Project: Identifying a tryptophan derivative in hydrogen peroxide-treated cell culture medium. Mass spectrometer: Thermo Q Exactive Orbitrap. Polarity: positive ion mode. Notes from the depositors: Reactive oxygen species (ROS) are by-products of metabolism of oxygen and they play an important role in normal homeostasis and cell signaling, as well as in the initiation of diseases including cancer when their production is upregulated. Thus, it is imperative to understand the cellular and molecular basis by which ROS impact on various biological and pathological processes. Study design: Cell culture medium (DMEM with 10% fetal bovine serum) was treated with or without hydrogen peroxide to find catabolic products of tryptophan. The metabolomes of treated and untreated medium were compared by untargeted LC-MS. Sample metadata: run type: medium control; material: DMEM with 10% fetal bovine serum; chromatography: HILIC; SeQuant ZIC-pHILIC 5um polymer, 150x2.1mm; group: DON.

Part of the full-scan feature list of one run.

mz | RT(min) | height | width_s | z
340.3561 | 2.70 | 1.5e5 | 14 | -
402.3352 | 2.70 | 1.5e5 | 12 | -
83.0497 | 2.70 | 1.4e5 | 23 | -
352.3564 | 2.70 | 1.4e5 | 12 | -
263.6836 | 2.70 | 1.4e5 | 15 | -
544.3678 | 2.70 | 1.3e5 | 10 | -
387.3093 | 2.70 | 1.3e5 | 16 | -
389.1102 | 2.70 | 1.3e5 | 14 | -
480.1559 | 2.70 | 1.2e5 | 10 | -
452.3924 | 2.70 | 1.2e5 | 10 | -
675.6751 | 2.70 | 1.2e5 | 8 | -
338.4542 | 2.70 | 1.1e5 | 18 | -
489.2261 | 2.70 | 1.1e5 | 10 | -
754.5738 | 2.70 | 1.1e5 | 16 | -
344.2240 | 2.70 | 1.0e5 | 8 | -
422.2528 | 2.70 | 9.7e4 | 8 | -
556.4403 | 2.70 | 9.6e4 | 12 | -
608.4725 | 2.70 | 9.2e4 | 10 | -
463.1292 | 2.70 | 7.1e4 | 10 | -
336.3251 | 2.73 | 5.2e5 | 21 | -
397.3778 | 2.73 | 4.6e5 | 18 | 1
256.8498 | 2.73 | 4.6e5 | 19 | 3
704.5766 | 2.73 | 3.6e5 | 35 | -
434.3828 | 2.73 | 2.8e5 | 21 | -
371.1828 | 2.73 | 2.7e5 | 16 | -
616.4616 | 2.73 | 2.6e5 | 19 | -
449.1475 | 2.73 | 2.4e5 | 17 | -
448.2530 | 2.73 | 1.9e5 | 14 | -
550.2320 | 2.73 | 1.8e5 | 16 | -
241.1791 | 2.73 | 1.8e5 | 31 | -
528.4096 | 2.73 | 1.7e5 | 15 | -
406.2422 | 2.73 | 1.7e5 | 15 | -
384.2522 | 2.73 | 1.7e5 | 19 | -
404.3357 | 2.73 | 1.5e5 | 14 | -
446.3157 | 2.73 | 1.5e5 | 21 | -
744.5535 | 2.73 | 1.4e5 | 20 | -
382.3096 | 2.73 | 1.4e5 | 10 | -
468.3884 | 2.73 | 1.4e5 | 14 | -
420.3097 | 2.73 | 1.4e5 | 12 | -
430.2422 | 2.73 | 1.4e5 | 12 | -
420.3308 | 2.73 | 1.4e5 | 14 | -
429.2890 | 2.73 | 1.3e5 | 13 | -
341.3153 | 2.73 | 1.2e5 | 16 | -
330.2089 | 2.73 | 1.1e5 | 8 | -
424.3621 | 2.73 | 1.1e5 | 16 | -
358.3096 | 2.73 | 1.1e5 | 12 | -
842.6246 | 2.73 | 1.1e5 | 19 | -
599.3888 | 2.73 | 1.1e5 | 10 | -
767.5979 | 2.73 | 1.1e5 | 14 | -
88.5623 | 2.73 | 1.0e5 | 8 | -
674.5031 | 2.73 | 1.0e5 | 19 | -
416.2782 | 2.73 | 9.8e4 | 10 | -
512.4143 | 2.73 | 9.6e4 | 14 | -
184.0730 | 2.73 | 9.5e4 | 12 | -
702.5606 | 2.73 | 9.0e4 | 14 | -
369.2989 | 2.73 | 8.6e4 | 12 | -
298.3096 | 2.77 | 4.3e5 | 19 | -
320.2574 | 2.77 | 3.5e5 | 21 | -
111.0443 | 2.77 | 2.1e5 | 25 | -
386.1951 | 2.77 | 2.0e5 | 17 | -
368.1527 | 2.77 | 1.8e5 | 23 | -
316.2837 | 2.77 | 1.8e5 | 24 | -
401.3403 | 2.77 | 1.5e5 | 24 | -
396.3096 | 2.77 | 1.4e5 | 16 | -
264.6715 | 2.77 | 1.3e5 | 19 | -
252.6715 | 2.77 | 1.2e5 | 18 | -
290.1883 | 2.77 | 1.1e5 | 18 | -
354.2418 | 2.77 | 1.1e5 | 16 | -
394.3515 | 2.77 | 9.6e4 | 13 | -
279.1583 | 2.80 | 5.0e5 | 19 | -
340.2836 | 2.80 | 3.8e5 | 17 | -
355.3672 | 2.80 | 3.4e5 | 26 | -
299.2571 | 2.80 | 3.3e5 | 17 | -
129.0546 | 2.80 | 3.1e5 | 25 | -
430.2843 | 2.80 | 2.1e5 | 19 | -
294.2783 | 2.80 | 2.0e5 | 17 | -
440.3571 | 2.80 | 1.6e5 | 17 | -
380.3361 | 2.80 | 1.6e5 | 17 | -
484.3832 | 2.80 | 1.5e5 | 16 | -
327.2310 | 2.80 | 1.5e5 | 15 | -
396.3308 | 2.80 | 1.3e5 | 15 | -
324.2889 | 2.80 | 1.3e5 | 15 | -
336.3098 | 2.80 | 1.3e5 | 10 | -
322.2732 | 2.80 | 1.3e5 | 21 | -
132.0807 | 2.80 | 1.1e5 | 11 | -
294.2056 | 2.83 | 5.1e5 | 21 | 1
416.2267 | 2.83 | 5.0e5 | 17 | -
326.2106 | 2.83 | 4.9e5 | 16 | -
298.2732 | 2.83 | 4.8e5 | 19 | -
408.3670 | 2.83 | 4.6e5 | 19 | -
314.3044 | 2.83 | 4.3e5 | 17 | -
327.0072 | 2.83 | 4.3e5 | 15 | -
318.1902 | 2.83 | 3.6e5 | 17 | -
297.2415 | 2.83 | 3.6e5 | 17 | -
558.4199 | 2.83 | 3.6e5 | 21 | 1
271.2259 | 2.83 | 3.5e5 | 15 | -
277.2154 | 2.83 | 3.3e5 | 16 | -
295.1894 | 2.83 | 3.1e5 | 21 | -
278.2126 | 2.83 | 2.1e5 | 18 | -
436.3983 | 2.83 | 2.1e5 | 21 | -
174.1689 | 2.83 | 1.9e5 | 21 | -
296.2941 | 2.83 | 1.9e5 | 17 | -
297.1689 | 2.83 | 1.8e5 | 14 | -
312.2311 | 2.83 | 1.8e5 | 19 | -
346.2729 | 2.83 | 1.8e5 | 21 | -
349.2263 | 2.83 | 1.8e5 | 19 | -
288.2524 | 2.83 | 1.7e5 | 20 | -
352.3048 | 2.83 | 1.7e5 | 11 | -
361.2265 | 2.83 | 1.5e5 | 15 | -
384.2428 | 2.83 | 1.5e5 | 13 | -
98.9846 | 2.83 | 1.3e5 | 7 | -
342.2991 | 2.83 | 1.3e5 | 19 | -
375.2420 | 2.83 | 1.2e5 | 12 | -
357.1685 | 2.83 | 1.2e5 | 9 | -
223.0632 | 2.83 | 1.1e5 | 18 | -
263.2363 | 2.83 | 9.3e4 | 11 | -
329.0041 | 2.86 | 3.7e5 | 15 | -
119.0493 | 2.86 | 3.4e5 | 20 | -
277.1790 | 2.86 | 3.3e5 | 16 | -
147.0649 | 2.86 | 3.1e5 | 21 | -
369.1686 | 2.86 | 2.6e5 | 22 | -
404.0609 | 2.86 | 2.5e5 | 14 | -
314.1951 | 2.86 | 2.2e5 | 9 | -
701.5580 | 2.86 | 2.1e5 | 28 | -
330.2631 | 2.86 | 2.0e5 | 13 | -
313.2362 | 2.86 | 1.8e5 | 19 | -
275.1269 | 2.86 | 1.7e5 | 16 | -
387.0434 | 2.86 | 1.7e5 | 14 | -
303.2306 | 2.86 | 1.5e5 | 19 | -
293.2102 | 2.86 | 1.4e5 | 20 | -
309.1689 | 2.86 | 1.4e5 | 11 | -
379.2370 | 2.86 | 1.3e5 | 19 | -
391.3405 | 2.86 | 1.3e5 | 19 | -
331.0011 | 2.86 | 1.2e5 | 11 | -
312.2159 | 2.86 | 1.1e5 | 13 | -
292.2626 | 2.86 | 1.1e5 | 14 | -
338.1949 | 2.86 | 1.1e5 | 9 | -
86.6187 | 2.86 | 9.8e4 | 7 | -
356.2787 | 2.86 | 9.6e4 | 7 | -
336.2313 | 2.86 | 9.2e4 | 11 | -
190.0494 | 2.89 | 4.9e5 | 14 | -
413.1752 | 2.89 | 3.8e5 | 16 | -
237.1115 | 2.89 | 3.2e5 | 16 | -
326.1954 | 2.89 | 2.7e5 | 16 | -
429.2058 | 2.89 | 2.7e5 | 14 | -
399.2268 | 2.89 | 2.6e5 | 16 | -
324.1796 | 2.89 | 2.3e5 | 12 | -
286.2732 | 2.89 | 2.2e5 | 19 | -
236.1121 | 2.89 | 2.1e5 | 12 | -
276.2161 | 2.89 | 2.0e5 | 13 | -
311.1632 | 2.89 | 1.9e5 | 16 | -
394.1459 | 2.89 | 1.9e5 | 18 | -
507.1833 | 2.89 | 1.7e5 | 14 | -
269.1375 | 2.89 | 1.7e5 | 21 | -
314.2681 | 2.89 | 1.7e5 | 19 | -
319.2257 | 2.89 | 1.6e5 | 23 | -
98.8876 | 2.89 | 1.6e5 | 9 | -
301.2151 | 2.89 | 1.6e5 | 14 | -
191.1425 | 2.89 | 1.5e5 | 18 | -
140.1068 | 2.89 | 1.5e5 | 30 | -
134.0964 | 2.89 | 1.5e5 | 23 | -
93.0703 | 2.89 | 1.4e5 | 22 | -
273.1476 | 2.89 | 1.3e5 | 17 | -
337.2355 | 2.89 | 1.3e5 | 18 | -
343.1976 | 2.89 | 1.2e5 | 19 | -
285.2053 | 2.89 | 1.2e5 | 7 | -
374.1948 | 2.89 | 1.2e5 | 9 | -
359.2108 | 2.89 | 1.1e5 | 12 | -
312.2523 | 2.89 | 1.0e5 | 14 | -
346.2215 | 2.89 | 9.5e4 | 16 | -
294.2267 | 2.89 | 9.5e4 | 9 | -
210.1345 | 2.92 | 5.3e5 | 11 | -
404.3534 | 2.92 | 3.5e5 | 14 | -
307.1530 | 2.92 | 3.3e5 | 14 | -
302.2316 | 2.92 | 3.0e5 | 14 | -
278.2470 | 2.92 | 2.7e5 | 16 | -
221.1167 | 2.92 | 2.4e5 | 23 | -
387.3173 | 2.92 | 2.3e5 | 14 | -
269.2101 | 2.92 | 2.2e5 | 16 | -
296.2576 | 2.92 | 2.0e5 | 18 | -
281.1012 | 2.92 | 1.9e5 | 16 | -
314.2467 | 2.92 | 1.8e5 | 20 | -
420.2003 | 2.92 | 1.4e5 | 14 | -
262.1429 | 2.92 | 1.4e5 | 14 | -
300.3836 | 2.92 | 1.4e5 | 11 | -
293.1130 | 2.92 | 1.4e5 | 14 | -
286.1792 | 2.92 | 1.3e5 | 22 | -
315.1946 | 2.92 | 1.3e5 | 10 | -
161.0958 | 2.92 | 1.3e5 | 14 | -
267.1946 | 2.92 | 1.3e5 | 12 | -
309.2051 | 2.92 | 1.2e5 | 14 | -
288.1945 | 2.92 | 1.2e5 | 12 | -
309.1953 | 2.92 | 1.1e5 | 17 | -
361.9848 | 2.92 | 1.1e5 | 17 | -
228.2317 | 2.92 | 1.0e5 | 16 | -
325.2000 | 2.92 | 1.0e5 | 19 | -
235.1687 | 2.92 | 1.0e5 | 14 | -
351.2153 | 2.92 | 8.2e4 | 12 | -
367.2680 | 2.94 | 5.0e5 | 14 | -
246.1481 | 2.94 | 4.8e5 | 14 | -
246.0974 | 2.94 | 3.9e5 | 14 | -
91.0547 | 2.94 | 3.8e5 | 21 | -
328.2108 | 2.94 | 3.5e5 | 12 | -
239.1271 | 2.94 | 3.5e5 | 18 | -
178.1118 | 2.94 | 3.5e5 | 21 | -
270.1844 | 2.94 | 3.1e5 | 14 | -
272.1270 | 2.94 | 3.0e5 | 14 | -
335.2108 | 2.94 | 2.6e5 | 21 | -
294.2421 | 2.94 | 2.5e5 | 18 | -
456.3155 | 2.94 | 2.3e5 | 12 | -
95.0860 | 2.94 | 2.2e5 | 40 | -
485.3574 | 2.94 | 2.1e5 | 14 | -
409.1606 | 2.94 | 2.1e5 | 12 | -
355.2158 | 2.94 | 2.0e5 | 17 | -
233.1927 | 2.94 | 2.0e5 | 12 | -
304.2625 | 2.94 | 2.0e5 | 23 | -
249.1114 | 2.94 | 1.9e5 | 18 | -
200.1172 | 2.94 | 1.9e5 | 18 | -
404.0543 | 2.94 | 1.9e5 | 12 | -
302.1952 | 2.94 | 1.8e5 | 20 | -
364.1895 | 2.94 | 1.8e5 | 23 | -
345.2315 | 2.94 | 1.7e5 | 18 | -
135.1168 | 2.94 | 1.6e5 | 9 | -
304.1745 | 2.94 | 1.6e5 | 18 | -
211.1689 | 2.94 | 1.4e5 | 12 | -
335.2203 | 2.94 | 1.4e5 | 17 | -
380.1906 | 2.94 | 1.3e5 | 22 | -
265.1425 | 2.94 | 1.3e5 | 19 | -
314.1740 | 2.94 | 1.2e5 | 10 | -
372.2732 | 2.94 | 1.2e5 | 14 | -
403.1742 | 2.94 | 1.1e5 | 9 | -
249.1478 | 2.94 | 1.1e5 | 22 | -
370.2577 | 2.94 | 1.0e5 | 9 | -
242.2107 | 2.94 | 9.1e4 | 12 | -
271.1529 | 2.94 | 8.6e4 | 30 | -
194.1396 | 2.98 | 4.6e5 | 10 | -
272.1848 | 2.98 | 4.0e5 | 12 | -
235.1322 | 2.98 | 2.9e5 | 19 | -
267.1846 | 2.98 | 2.7e5 | 14 | -
330.1147 | 2.98 | 2.4e5 | 17 | -
359.9868 | 2.98 | 2.4e5 | 23 | -
291.1582 | 2.98 | 2.3e5 | 12 | -
177.1131 | 2.98 | 2.3e5 | 16 | -
364.2318 | 2.98 | 2.2e5 | 12 | -
260.0766 | 2.98 | 1.8e5 | 10 | -
269.1739 | 2.98 | 1.8e5 | 25 | -
195.1376 | 2.98 | 1.8e5 | 23 | -
86.5985 | 2.98 | 1.8e5 | 10 | -
274.1638 | 2.98 | 1.8e5 | 14 | -
215.1572 | 2.98 | 1.7e5 | 14 | -
239.1635 | 2.98 | 1.7e5 | 20 | -
209.1532 | 2.98 | 1.5e5 | 27 | -
255.1219 | 2.98 | 1.5e5 | 14 | -
253.1791 | 2.98 | 1.4e5 | 21 | -
327.3360 | 2.98 | 1.4e5 | 19 | -
281.1739 | 2.98 | 1.3e5 | 19 | -
385.9866 | 2.98 | 1.2e5 | 12 | -
546.3529 | 2.98 | 1.2e5 | 17 | -
260.1637 | 2.98 | 1.2e5 | 14 | -
200.2004 | 2.98 | 1.1e5 | 10 | -
84.8808 | 2.98 | 1.1e5 | 7 | -
274.2003 | 2.98 | 1.1e5 | 11 | -
209.1167 | 2.98 | 1.0e5 | 37 | -
330.2264 | 2.98 | 8.4e4 | 14 | -
213.0906 | 3.01 | 4.8e5 | 16 | -
218.0663 | 3.01 | 4.3e5 | 12 | -
255.1583 | 3.01 | 4.2e5 | 14 | -
328.1534 | 3.01 | 2.9e5 | 16 | -
225.1480 | 3.01 | 2.0e5 | 17 | -
214.1796 | 3.01 | 1.8e5 | 10 | -
300.2311 | 3.01 | 1.7e5 | 19 | -
272.1310 | 3.01 | 1.6e5 | 10 | -
113.0599 | 3.01 | 1.4e5 | 28 | -
508.3749 | 3.01 | 1.3e5 | 17 | -
570.3539 | 3.01 | 1.1e5 | 20 | -
197.1532 | 3.01 | 1.1e5 | 12 | -
517.3297 | 3.01 | 1.0e5 | 9 | -
253.1427 | 3.01 | 9.4e4 | 26 | -
297.0716 | 3.01 | 8.1e4 | 9 | -
274.0829 | 3.03 | 3.7e5 | 12 | -
207.1586 | 3.03 | 3.3e5 | 12 | -
510.3543 | 3.03 | 2.3e5 | 17 | -
300.0629 | 3.03 | 2.2e5 | 19 | -
269.0985 | 3.03 | 2.0e5 | 20 | -
251.1270 | 3.03 | 2.0e5 | 15 | -
372.2581 | 3.03 | 1.9e5 | 12 | -
304.1799 | 3.03 | 1.9e5 | 19 | -
224.1275 | 3.03 | 1.9e5 | 12 | -
257.0564 | 3.03 | 1.6e5 | 12 | -
267.0612 | 3.03 | 1.5e5 | 14 | -
224.1850 | 3.03 | 1.5e5 | 10 | -
181.1220 | 3.03 | 1.4e5 | 33 | -
237.1477 | 3.03 | 1.3e5 | 25 | -
320.2057 | 3.03 | 1.3e5 | 19 | -
286.3096 | 3.03 | 1.2e5 | 19 | -
319.1795 | 3.03 | 1.2e5 | 13 | -
291.1846 | 3.03 | 1.1e5 | 12 | -
332.2070 | 3.03 | 1.1e5 | 12 | -
207.1374 | 3.03 | 1.1e5 | 16 | -
390.0702 | 3.03 | 1.1e5 | 7 | -
293.1641 | 3.03 | 1.0e5 | 7 | -
219.1377 | 3.03 | 9.4e4 | 15 | -
438.2969 | 3.03 | 7.4e4 | 13 | -
257.1376 | 3.03 | 6.8e4 | 9 | -
311.2055 | 3.06 | 4.5e5 | 12 | -
398.2739 | 3.06 | 3.0e5 | 14 | -
251.9803 | 3.06 | 2.8e5 | 40 | -
267.1582 | 3.06 | 2.2e5 | 32 | -
482.3592 | 3.06 | 1.8e5 | 18 | -
281.1587 | 3.06 | 1.7e5 | 10 | -
480.3437 | 3.06 | 1.4e5 | 17 | -
342.2114 | 3.06 | 1.3e5 | 10 | -
360.9767 | 3.06 | 1.3e5 | 35 | -
400.2898 | 3.06 | 1.1e5 | 9 | -
258.1692 | 3.06 | 8.6e4 | 26 | -
211.0961 | 3.09 | 2.5e5 | 10 | -
268.2109 | 3.09 | 2.4e5 | 12 | -
200.1640 | 3.09 | 1.7e5 | 12 | -
225.2565 | 3.09 | 1.5e5 | 15 | -
216.1376 | 3.09 | 1.4e5 | 18 | -
241.1426 | 3.09 | 1.4e5 | 28 | -
310.1030 | 3.09 | 1.1e5 | 10 | -
183.1377 | 3.09 | 9.5e4 | 14 | -
282.0610 | 3.09 | 9.2e4 | 10 | -
226.1925 | 3.09 | 7.9e4 | 8 | -
194.1171 | 3.12 | 5.3e5 | 13 | -
163.1326 | 3.12 | 5.2e5 | 10 | -
123.0805 | 3.12 | 4.3e5 | 23 | -
149.0595 | 3.12 | 3.2e5 | 10 | -
97.0652 | 3.12 | 3.1e5 | 25 | -
237.1326 | 3.12 | 2.8e5 | 10 | -
358.9789 | 3.12 | 2.7e5 | 28 | -
218.1536 | 3.12 | 2.6e5 | 13 | -
544.3383 | 3.12 | 2.6e5 | 19 | -
216.1952 | 3.12 | 2.4e5 | 13 | -
482.3229 | 3.12 | 2.3e5 | 17 | -
290.1588 | 3.12 | 2.1e5 | 12 | -
307.1742 | 3.12 | 2.0e5 | 11 | -
608.3834 | 3.12 | 1.7e5 | 13 | -
193.1218 | 3.12 | 1.6e5 | 27 | -
270.1117 | 3.12 | 1.6e5 | 26 | -
206.1170 | 3.12 | 1.5e5 | 11 | -
315.2267 | 3.12 | 1.4e5 | 9 | -
253.9786 | 3.12 | 1.3e5 | 32 | -
260.1848 | 3.12 | 1.3e5 | 16 | -
186.1485 | 3.12 | 1.3e5 | 14 | -
336.2004 | 3.12 | 1.3e5 | 16 | -
449.3837 | 3.12 | 1.1e5 | 7 | -
222.0414 | 3.12 | 9.9e4 | 7 | -
243.1585 | 3.12 | 9.9e4 | 28 | -
584.4269 | 3.12 | 9.2e4 | 7 | -
218.1171 | 3.12 | 6.5e4 | 11 | -
437.3474 | 3.15 | 4.8e5 | 10 | -
196.1440 | 3.15 | 4.5e5 | 11 | -
254.1590 | 3.15 | 4.1e5 | 11 | -
564.3576 | 3.15 | 3.9e5 | 12 | 1
494.3228 | 3.15 | 3.0e5 | 18 | -
324.2006 | 3.15 | 2.9e5 | 11 | -
187.1437 | 3.15 | 2.8e5 | 12 | -
239.0300 | 3.15 | 2.7e5 | 15 | -
336.1187 | 3.15 | 2.7e5 | 14 | -
211.1324 | 3.15 | 2.5e5 | 28 | -
278.1589 | 3.15 | 2.5e5 | 10 | -
246.1693 | 3.15 | 2.4e5 | 13 | -
169.0857 | 3.15 | 2.3e5 | 14 | -
285.0935 | 3.15 | 2.2e5 | 18 | -
325.2212 | 3.15 | 1.9e5 | 11 | -
468.3074 | 3.15 | 1.7e5 | 14 | -
393.2583 | 3.15 | 1.7e5 | 11 | -
518.3204 | 3.15 | 1.5e5 | 16 | -
121.1013 | 3.15 | 1.5e5 | 17 | -
137.0960 | 3.15 | 1.3e5 | 20 | -
342.2474 | 3.15 | 1.2e5 | 10 | -
219.0614 | 3.15 | 1.1e5 | 10 | -
369.3507 | 3.15 | 1.1e5 | 28 | -
556.3957 | 3.15 | 1.1e5 | 14 | -
297.1899 | 3.15 | 9.4e4 | 11 | -
298.2215 | 3.15 | 8.7e4 | 8 | -
290.2680 | 3.15 | 7.7e4 | 13 | -
245.0948 | 3.15 | 7.0e4 | 9 | -
360.0595 | 3.17 | 5.3e5 | 11 | -
171.1890 | 3.17 | 4.5e5 | 13 | -
425.3109 | 3.17 | 3.5e5 | 8 | -
257.1057 | 3.17 | 3.3e5 | 13 | -
214.1566 | 3.17 | 3.0e5 | 14 | -
195.1224 | 3.17 | 2.5e5 | 8 | -
230.2473 | 3.17 | 2.3e5 | 13 | -
281.1948 | 3.17 | 2.1e5 | 13 | -
237.1689 | 3.17 | 1.7e5 | 10 | -
295.0560 | 3.17 | 1.7e5 | 12 | -
276.1797 | 3.17 | 1.7e5 | 19 | -
172.1461 | 3.17 | 1.7e5 | 9 | -
383.3005 | 3.17 | 1.5e5 | 9 | -
169.1221 | 3.17 | 1.5e5 | 21 | -
169.1332 | 3.17 | 1.3e5 | 9 | -
200.0850 | 3.17 | 1.2e5 | 9 | -
99.0808 | 3.17 | 9.3e4 | 14 | -
294.1326 | 3.17 | 9.2e4 | 6 | -
309.1259 | 3.17 | 8.0e4 | 6 | -
384.2582 | 3.17 | 7.9e4 | 7 | -
